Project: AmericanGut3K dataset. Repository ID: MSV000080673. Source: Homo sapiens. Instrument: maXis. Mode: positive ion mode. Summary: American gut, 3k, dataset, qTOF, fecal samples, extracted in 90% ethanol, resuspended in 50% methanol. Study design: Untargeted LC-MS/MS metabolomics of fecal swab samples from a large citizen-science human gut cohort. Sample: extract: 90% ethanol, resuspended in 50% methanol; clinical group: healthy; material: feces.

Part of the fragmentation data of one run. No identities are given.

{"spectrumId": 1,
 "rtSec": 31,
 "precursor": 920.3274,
 "data": [
  {"Mz": 715.2093, "abundance": 0.071},
  {"Mz": 714.2094, "abundance": 0.062},
  {"Mz": 696.2540, "abundance": 0.060},
  {"Mz": 695.7504, "abundance": 0.108},
  {"Mz": 695.2400, "abundance": 0.192},
  {"Mz": 584.7020, "abundance": 0.048},
  {"Mz": 584.1974, "abundance": 0.039},
  {"Mz": 583.7063, "abundance": 0.159},
  {"Mz": 583.1988, "abundance": 0.416},
  {"Mz": 582.7006, "abundance": 1.000},
  {"Mz": 525.1489, "abundance": 0.178},
  {"Mz": 508.1405, "abundance": 0.028},
  {"Mz": 507.1414, "abundance": 0.276},
  {"Mz": 489.1143, "abundance": 0.032},
  {"Mz": 474.1671, "abundance": 0.082},
  {"Mz": 473.1609, "abundance": 0.258},
  {"Mz": 470.6528, "abundance": 0.040},
  {"Mz": 470.1574, "abundance": 0.171},
  {"Mz": 451.1787, "abundance": 0.032},
  {"Mz": 433.1021, "abundance": 0.101},
  {"Mz": 415.0898, "abundance": 0.149},
  {"Mz": 375.0975, "abundance": 0.025},
  {"Mz": 360.0664, "abundance": 0.045},
  {"Mz": 359.0616, "abundance": 0.099},
  {"Mz": 358.1126, "abundance": 0.617},
  {"Mz": 357.6779, "abundance": 0.035},
  {"Mz": 342.0456, "abundance": 0.047},
  {"Mz": 341.0531, "abundance": 0.080},
  {"Mz": 341.0230, "abundance": 0.032},
  {"Mz": 249.0784, "abundance": 0.132},
  {"Mz": 248.0752, "abundance": 0.865},
  {"Mz": 226.0934, "abundance": 0.445},
  {"Mz": 226.0584, "abundance": 0.030},
  {"Mz": 180.0356, "abundance": 0.034},
  {"Mz": 153.0574, "abundance": 0.088},
  {"Mz": 152.0557, "abundance": 0.420}
]}

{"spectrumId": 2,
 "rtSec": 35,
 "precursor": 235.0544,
 "data": [
  {"Mz": 227.0763, "abundance": 0.036},
  {"Mz": 226.0670, "abundance": 0.050},
  {"Mz": 225.0650, "abundance": 0.150},
  {"Mz": 219.1201, "abundance": 0.042},
  {"Mz": 213.9335, "abundance": 0.034},
  {"Mz": 208.0617, "abundance": 0.046},
  {"Mz": 207.0531, "abundance": 1.000},
  {"Mz": 189.0328, "abundance": 0.124},
  {"Mz": 183.9887, "abundance": 0.054},
  {"Mz": 181.0362, "abundance": 0.156},
  {"Mz": 176.9289, "abundance": 0.040},
  {"Mz": 167.0252, "abundance": 0.048},
  {"Mz": 163.0294, "abundance": 0.281},
  {"Mz": 160.1200, "abundance": 0.044},
  {"Mz": 154.9625, "abundance": 0.044},
  {"Mz": 145.0177, "abundance": 0.078},
  {"Mz": 124.9876, "abundance": 0.042},
  {"Mz": 119.0006, "abundance": 0.106}
]}

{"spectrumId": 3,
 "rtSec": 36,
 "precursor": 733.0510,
 "data": [
  {"Mz": 677.9805, "abundance": 0.493},
  {"Mz": 644.0016, "abundance": 0.549},
  {"Mz": 641.5216, "abundance": 0.169},
  {"Mz": 639.4621, "abundance": 0.162},
  {"Mz": 622.0344, "abundance": 0.951},
  {"Mz": 603.0394, "abundance": 0.155},
  {"Mz": 569.9579, "abundance": 0.155},
  {"Mz": 558.0313, "abundance": 0.246},
  {"Mz": 542.7192, "abundance": 0.127},
  {"Mz": 539.9892, "abundance": 0.134},
  {"Mz": 538.9831, "abundance": 0.148},
  {"Mz": 520.7898, "abundance": 0.141},
  {"Mz": 490.1191, "abundance": 0.141},
  {"Mz": 446.4824, "abundance": 0.211},
  {"Mz": 403.0143, "abundance": 0.211},
  {"Mz": 398.0290, "abundance": 0.169},
  {"Mz": 386.0576, "abundance": 0.239},
  {"Mz": 386.0205, "abundance": 0.211},
  {"Mz": 384.0598, "abundance": 0.155},
  {"Mz": 377.0118, "abundance": 1.000},
  {"Mz": 376.3659, "abundance": 0.246},
  {"Mz": 372.0098, "abundance": 0.134},
  {"Mz": 354.9406, "abundance": 0.134},
  {"Mz": 332.9622, "abundance": 0.155},
  {"Mz": 322.9567, "abundance": 0.253},
  {"Mz": 264.0811, "abundance": 0.218},
  {"Mz": 224.0763, "abundance": 0.127},
  {"Mz": 208.0943, "abundance": 0.162},
  {"Mz": 187.0520, "abundance": 0.239},
  {"Mz": 183.9574, "abundance": 0.211},
  {"Mz": 173.0810, "abundance": 0.366},
  {"Mz": 153.0037, "abundance": 0.127},
  {"Mz": 152.0594, "abundance": 0.387},
  {"Mz": 149.0126, "abundance": 0.127},
  {"Mz": 131.0033, "abundance": 0.169},
  {"Mz": 115.0347, "abundance": 0.155}
]}

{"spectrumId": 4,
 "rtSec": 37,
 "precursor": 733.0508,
 "data": [
  {"Mz": 681.6216, "abundance": 0.250},
  {"Mz": 649.9947, "abundance": 0.308},
  {"Mz": 644.7424, "abundance": 0.233},
  {"Mz": 644.0128, "abundance": 1.000},
  {"Mz": 641.0054, "abundance": 0.542},
  {"Mz": 640.8875, "abundance": 0.150},
  {"Mz": 622.0298, "abundance": 0.850},
  {"Mz": 616.3007, "abundance": 0.275},
  {"Mz": 602.0291, "abundance": 0.175},
  {"Mz": 598.8801, "abundance": 0.158},
  {"Mz": 572.6926, "abundance": 0.217},
  {"Mz": 561.8734, "abundance": 0.250},
  {"Mz": 540.0023, "abundance": 0.283},
  {"Mz": 528.8833, "abundance": 0.150},
  {"Mz": 513.0436, "abundance": 0.183},
  {"Mz": 512.9905, "abundance": 0.250},
  {"Mz": 504.5014, "abundance": 0.183},
  {"Mz": 501.9754, "abundance": 0.325},
  {"Mz": 429.9927, "abundance": 0.167},
  {"Mz": 411.8266, "abundance": 0.225},
  {"Mz": 397.0213, "abundance": 0.358},
  {"Mz": 393.9730, "abundance": 0.158},
  {"Mz": 380.8107, "abundance": 0.225},
  {"Mz": 379.0155, "abundance": 0.442},
  {"Mz": 377.0115, "abundance": 0.567},
  {"Mz": 376.9800, "abundance": 0.183},
  {"Mz": 358.9854, "abundance": 0.192},
  {"Mz": 333.9437, "abundance": 0.233},
  {"Mz": 287.9441, "abundance": 0.175},
  {"Mz": 226.0967, "abundance": 0.183},
  {"Mz": 198.0909, "abundance": 0.200},
  {"Mz": 173.0864, "abundance": 0.208},
  {"Mz": 167.0248, "abundance": 0.267},
  {"Mz": 152.0573, "abundance": 0.192},
  {"Mz": 148.9900, "abundance": 0.192},
  {"Mz": 131.0003, "abundance": 0.233}
]}

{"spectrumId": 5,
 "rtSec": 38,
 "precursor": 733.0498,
 "data": [
  {"Mz": 699.1808, "abundance": 0.124},
  {"Mz": 650.2515, "abundance": 0.139},
  {"Mz": 644.0106, "abundance": 0.488},
  {"Mz": 623.0269, "abundance": 0.220},
  {"Mz": 622.0269, "abundance": 1.000},
  {"Mz": 621.5424, "abundance": 0.129},
  {"Mz": 617.9770, "abundance": 0.167},
  {"Mz": 605.5679, "abundance": 0.134},
  {"Mz": 603.0313, "abundance": 0.120},
  {"Mz": 602.0555, "abundance": 0.120},
  {"Mz": 585.6198, "abundance": 0.148},
  {"Mz": 582.0166, "abundance": 0.249},
  {"Mz": 578.9252, "abundance": 0.139},
  {"Mz": 567.8737, "abundance": 0.201},
  {"Mz": 540.9942, "abundance": 0.167},
  {"Mz": 540.0040, "abundance": 0.163},
  {"Mz": 504.9537, "abundance": 0.167},
  {"Mz": 498.9394, "abundance": 0.134},
  {"Mz": 455.9879, "abundance": 0.124},
  {"Mz": 417.9558, "abundance": 0.167},
  {"Mz": 388.0070, "abundance": 0.129},
  {"Mz": 386.0297, "abundance": 0.311},
  {"Mz": 380.6844, "abundance": 0.134},
  {"Mz": 378.0123, "abundance": 0.115},
  {"Mz": 377.0165, "abundance": 0.751},
  {"Mz": 376.4627, "abundance": 0.172},
  {"Mz": 357.1243, "abundance": 0.115},
  {"Mz": 336.9419, "abundance": 0.120},
  {"Mz": 333.9546, "abundance": 0.158},
  {"Mz": 316.9489, "abundance": 0.120},
  {"Mz": 308.9240, "abundance": 0.120},
  {"Mz": 272.0434, "abundance": 0.120},
  {"Mz": 151.0046, "abundance": 0.134},
  {"Mz": 149.0154, "abundance": 0.278},
  {"Mz": 131.0001, "abundance": 0.225},
  {"Mz": 115.0362, "abundance": 0.273}
]}

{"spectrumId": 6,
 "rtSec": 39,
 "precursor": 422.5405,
 "data": [
  {"Mz": 405.0078, "abundance": 0.561},
  {"Mz": 403.8208, "abundance": 0.348},
  {"Mz": 397.0284, "abundance": 0.379},
  {"Mz": 395.0027, "abundance": 0.303},
  {"Mz": 386.0161, "abundance": 0.455},
  {"Mz": 381.7121, "abundance": 0.288},
  {"Mz": 379.8624, "abundance": 0.394},
  {"Mz": 377.0293, "abundance": 1.000},
  {"Mz": 375.0268, "abundance": 0.576},
  {"Mz": 352.8350, "abundance": 0.288},
  {"Mz": 351.9665, "abundance": 0.394},
  {"Mz": 349.8833, "abundance": 0.439},
  {"Mz": 349.0031, "abundance": 0.379},
  {"Mz": 335.1650, "abundance": 0.318},
  {"Mz": 311.0437, "abundance": 0.333},
  {"Mz": 310.9948, "abundance": 0.455},
  {"Mz": 308.6814, "abundance": 0.455},
  {"Mz": 284.9418, "abundance": 0.318},
  {"Mz": 258.0964, "abundance": 0.348},
  {"Mz": 228.9086, "abundance": 0.394},
  {"Mz": 225.9349, "abundance": 0.242},
  {"Mz": 223.0446, "abundance": 0.333},
  {"Mz": 219.1321, "abundance": 0.333},
  {"Mz": 206.9566, "abundance": 0.303},
  {"Mz": 200.0523, "abundance": 0.333},
  {"Mz": 189.0074, "abundance": 0.424},
  {"Mz": 170.9786, "abundance": 0.288},
  {"Mz": 149.0131, "abundance": 0.364},
  {"Mz": 131.0071, "abundance": 0.273},
  {"Mz": 98.9753, "abundance": 0.303}
]}

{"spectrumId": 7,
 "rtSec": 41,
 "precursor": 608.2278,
 "data": [
  {"Mz": 593.0545, "abundance": 0.096},
  {"Mz": 542.0411, "abundance": 0.068},
  {"Mz": 525.4263, "abundance": 0.062},
  {"Mz": 521.1005, "abundance": 0.074},
  {"Mz": 499.8462, "abundance": 0.102},
  {"Mz": 487.9339, "abundance": 0.102},
  {"Mz": 482.0502, "abundance": 0.049},
  {"Mz": 425.0402, "abundance": 0.083},
  {"Mz": 404.1297, "abundance": 0.176},
  {"Mz": 403.1367, "abundance": 0.571},
  {"Mz": 392.9275, "abundance": 0.062},
  {"Mz": 385.1250, "abundance": 0.173},
  {"Mz": 380.9556, "abundance": 0.068},
  {"Mz": 373.1649, "abundance": 0.052},
  {"Mz": 367.1289, "abundance": 0.077},
  {"Mz": 339.1408, "abundance": 0.093},
  {"Mz": 338.8586, "abundance": 0.062},
  {"Mz": 331.9458, "abundance": 0.049},
  {"Mz": 295.0261, "abundance": 0.068},
  {"Mz": 288.1308, "abundance": 0.049},
  {"Mz": 266.8965, "abundance": 0.049},
  {"Mz": 215.0681, "abundance": 0.062},
  {"Mz": 214.0719, "abundance": 0.105},
  {"Mz": 210.0752, "abundance": 0.056},
  {"Mz": 206.1125, "abundance": 0.102},
  {"Mz": 169.0655, "abundance": 0.062},
  {"Mz": 168.0630, "abundance": 0.191},
  {"Mz": 138.0543, "abundance": 1.000},
  {"Mz": 126.0545, "abundance": 0.052}
]}

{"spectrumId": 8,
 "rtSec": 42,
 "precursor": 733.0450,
 "data": [
  {"Mz": 678.0416, "abundance": 0.101},
  {"Mz": 655.0188, "abundance": 0.093},
  {"Mz": 645.0176, "abundance": 0.164},
  {"Mz": 644.0117, "abundance": 0.295},
  {"Mz": 640.9971, "abundance": 0.112},
  {"Mz": 622.0301, "abundance": 1.000},
  {"Mz": 602.0196, "abundance": 0.310},
  {"Mz": 569.9609, "abundance": 0.090},
  {"Mz": 540.0226, "abundance": 0.123},
  {"Mz": 539.9881, "abundance": 0.127},
  {"Mz": 530.8419, "abundance": 0.078},
  {"Mz": 492.6598, "abundance": 0.093},
  {"Mz": 485.2950, "abundance": 0.119},
  {"Mz": 482.9908, "abundance": 0.078},
  {"Mz": 474.3699, "abundance": 0.082},
  {"Mz": 455.7958, "abundance": 0.116},
  {"Mz": 437.9758, "abundance": 0.090},
  {"Mz": 435.9452, "abundance": 0.078},
  {"Mz": 428.4400, "abundance": 0.093},
  {"Mz": 423.0423, "abundance": 0.328},
  {"Mz": 415.9677, "abundance": 0.104},
  {"Mz": 397.0296, "abundance": 0.097},
  {"Mz": 388.0134, "abundance": 0.101},
  {"Mz": 386.0106, "abundance": 0.175},
  {"Mz": 377.0094, "abundance": 0.097},
  {"Mz": 376.4640, "abundance": 0.097},
  {"Mz": 375.3095, "abundance": 0.101},
  {"Mz": 368.0132, "abundance": 0.179},
  {"Mz": 353.9671, "abundance": 0.112},
  {"Mz": 330.9461, "abundance": 0.093},
  {"Mz": 311.9545, "abundance": 0.112},
  {"Mz": 295.9939, "abundance": 0.093},
  {"Mz": 290.8654, "abundance": 0.146},
  {"Mz": 247.9349, "abundance": 0.101},
  {"Mz": 223.0466, "abundance": 0.175},
  {"Mz": 149.0115, "abundance": 0.399}
]}

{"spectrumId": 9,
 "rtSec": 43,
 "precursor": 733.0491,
 "data": [
  {"Mz": 678.4858, "abundance": 0.230},
  {"Mz": 644.0115, "abundance": 0.655},
  {"Mz": 640.9994, "abundance": 0.283},
  {"Mz": 637.0827, "abundance": 0.177},
  {"Mz": 636.4425, "abundance": 0.177},
  {"Mz": 622.0300, "abundance": 1.000},
  {"Mz": 611.8766, "abundance": 0.186},
  {"Mz": 582.0171, "abundance": 0.186},
  {"Mz": 540.0410, "abundance": 0.274},
  {"Mz": 518.0074, "abundance": 0.230},
  {"Mz": 507.4436, "abundance": 0.230},
  {"Mz": 477.9893, "abundance": 0.549},
  {"Mz": 475.9960, "abundance": 0.203},
  {"Mz": 460.9687, "abundance": 0.177},
  {"Mz": 439.9919, "abundance": 0.363},
  {"Mz": 421.0507, "abundance": 0.230},
  {"Mz": 419.7461, "abundance": 0.274},
  {"Mz": 414.0444, "abundance": 0.186},
  {"Mz": 393.9789, "abundance": 0.203},
  {"Mz": 386.0233, "abundance": 0.372},
  {"Mz": 383.2083, "abundance": 0.327},
  {"Mz": 377.1350, "abundance": 0.265},
  {"Mz": 377.0135, "abundance": 0.876},
  {"Mz": 376.7271, "abundance": 0.345},
  {"Mz": 376.4640, "abundance": 0.301},
  {"Mz": 373.9661, "abundance": 0.425},
  {"Mz": 372.9534, "abundance": 0.186},
  {"Mz": 336.3047, "abundance": 0.301},
  {"Mz": 312.1061, "abundance": 0.257},
  {"Mz": 289.9446, "abundance": 0.310},
  {"Mz": 226.9703, "abundance": 0.212},
  {"Mz": 184.9384, "abundance": 0.177},
  {"Mz": 170.0281, "abundance": 0.212},
  {"Mz": 167.0239, "abundance": 0.212},
  {"Mz": 149.0096, "abundance": 0.310},
  {"Mz": 81.0682, "abundance": 0.301}
]}

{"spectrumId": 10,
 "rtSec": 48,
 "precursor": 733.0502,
 "data": [
  {"Mz": 726.0190, "abundance": 0.096},
  {"Mz": 708.0110, "abundance": 0.086},
  {"Mz": 657.0709, "abundance": 0.091},
  {"Mz": 644.3024, "abundance": 0.106},
  {"Mz": 644.0156, "abundance": 0.788},
  {"Mz": 641.0067, "abundance": 0.121},
  {"Mz": 622.9992, "abundance": 0.247},
  {"Mz": 622.0242, "abundance": 1.000},
  {"Mz": 601.0790, "abundance": 0.167},
  {"Mz": 599.0208, "abundance": 0.187},
  {"Mz": 589.9921, "abundance": 0.121},
  {"Mz": 566.9326, "abundance": 0.111},
  {"Mz": 562.0120, "abundance": 0.111},
  {"Mz": 560.9999, "abundance": 0.091},
  {"Mz": 560.0187, "abundance": 0.151},
  {"Mz": 475.9902, "abundance": 0.111},
  {"Mz": 465.0713, "abundance": 0.101},
  {"Mz": 397.0127, "abundance": 0.162},
  {"Mz": 389.1317, "abundance": 0.121},
  {"Mz": 386.0183, "abundance": 0.303},
  {"Mz": 377.0081, "abundance": 0.379},
  {"Mz": 376.7374, "abundance": 0.116},
  {"Mz": 375.7916, "abundance": 0.162},
  {"Mz": 372.9823, "abundance": 0.141},
  {"Mz": 339.0556, "abundance": 0.126},
  {"Mz": 329.0096, "abundance": 0.162},
  {"Mz": 318.9928, "abundance": 0.106},
  {"Mz": 246.9791, "abundance": 0.101},
  {"Mz": 245.9411, "abundance": 0.096},
  {"Mz": 225.9642, "abundance": 0.111},
  {"Mz": 223.0494, "abundance": 0.121},
  {"Mz": 206.9731, "abundance": 0.116},
  {"Mz": 167.0153, "abundance": 0.121},
  {"Mz": 150.0174, "abundance": 0.172},
  {"Mz": 131.0017, "abundance": 0.237},
  {"Mz": 115.0337, "abundance": 0.106}
]}

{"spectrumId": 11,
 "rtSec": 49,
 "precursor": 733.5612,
 "data": [
  {"Mz": 673.9574, "abundance": 0.185},
  {"Mz": 645.0143, "abundance": 0.238},
  {"Mz": 644.0144, "abundance": 0.749},
  {"Mz": 637.9733, "abundance": 0.146},
  {"Mz": 626.5083, "abundance": 0.166},
  {"Mz": 626.0353, "abundance": 0.166},
  {"Mz": 623.0337, "abundance": 0.292},
  {"Mz": 622.0286, "abundance": 1.000},
  {"Mz": 602.0296, "abundance": 0.324},
  {"Mz": 597.9974, "abundance": 0.192},
  {"Mz": 582.0024, "abundance": 0.225},
  {"Mz": 522.8278, "abundance": 0.166},
  {"Mz": 441.2244, "abundance": 0.252},
  {"Mz": 436.9089, "abundance": 0.152},
  {"Mz": 423.0291, "abundance": 0.245},
  {"Mz": 400.8456, "abundance": 0.172},
  {"Mz": 389.7783, "abundance": 0.225},
  {"Mz": 386.0100, "abundance": 0.212},
  {"Mz": 385.9258, "abundance": 0.238},
  {"Mz": 377.0229, "abundance": 0.841},
  {"Mz": 376.7639, "abundance": 0.192},
  {"Mz": 373.9577, "abundance": 0.219},
  {"Mz": 351.9594, "abundance": 0.252},
  {"Mz": 331.9540, "abundance": 0.252},
  {"Mz": 307.0052, "abundance": 0.179},
  {"Mz": 299.9688, "abundance": 0.265},
  {"Mz": 285.9174, "abundance": 0.192},
  {"Mz": 273.0234, "abundance": 0.232},
  {"Mz": 250.9097, "abundance": 0.185},
  {"Mz": 246.9193, "abundance": 0.232},
  {"Mz": 186.9550, "abundance": 0.192},
  {"Mz": 177.0287, "abundance": 0.172},
  {"Mz": 174.9631, "abundance": 0.192},
  {"Mz": 149.0105, "abundance": 0.397},
  {"Mz": 115.0340, "abundance": 0.185},
  {"Mz": 112.9959, "abundance": 0.245}
]}

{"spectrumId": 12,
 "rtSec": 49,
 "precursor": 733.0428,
 "data": [
  {"Mz": 673.3481, "abundance": 0.147},
  {"Mz": 645.0089, "abundance": 0.386},
  {"Mz": 644.0135, "abundance": 1.000},
  {"Mz": 643.9559, "abundance": 0.233},
  {"Mz": 641.0032, "abundance": 0.153},
  {"Mz": 622.0345, "abundance": 0.877},
  {"Mz": 540.0054, "abundance": 0.264},
  {"Mz": 515.8459, "abundance": 0.166},
  {"Mz": 499.9966, "abundance": 0.184},
  {"Mz": 482.9334, "abundance": 0.153},
  {"Mz": 458.8183, "abundance": 0.141},
  {"Mz": 447.4308, "abundance": 0.258},
  {"Mz": 398.9008, "abundance": 0.251},
  {"Mz": 397.8349, "abundance": 0.239},
  {"Mz": 397.0318, "abundance": 0.190},
  {"Mz": 393.9627, "abundance": 0.233},
  {"Mz": 391.9668, "abundance": 0.147},
  {"Mz": 386.0241, "abundance": 0.399},
  {"Mz": 381.7889, "abundance": 0.270},
  {"Mz": 378.0230, "abundance": 0.166},
  {"Mz": 377.0170, "abundance": 0.773},
  {"Mz": 375.3175, "abundance": 0.221},
  {"Mz": 353.9622, "abundance": 0.203},
  {"Mz": 351.9643, "abundance": 0.190},
  {"Mz": 331.9593, "abundance": 0.178},
  {"Mz": 300.9980, "abundance": 0.215},
  {"Mz": 269.9405, "abundance": 0.270},
  {"Mz": 267.9400, "abundance": 0.172},
  {"Mz": 254.9224, "abundance": 0.135},
  {"Mz": 225.0085, "abundance": 0.160},
  {"Mz": 206.9674, "abundance": 0.196},
  {"Mz": 169.0193, "abundance": 0.147},
  {"Mz": 167.0247, "abundance": 0.160},
  {"Mz": 149.0117, "abundance": 0.258},
  {"Mz": 130.9993, "abundance": 0.374},
  {"Mz": 115.0341, "abundance": 0.209}
]}
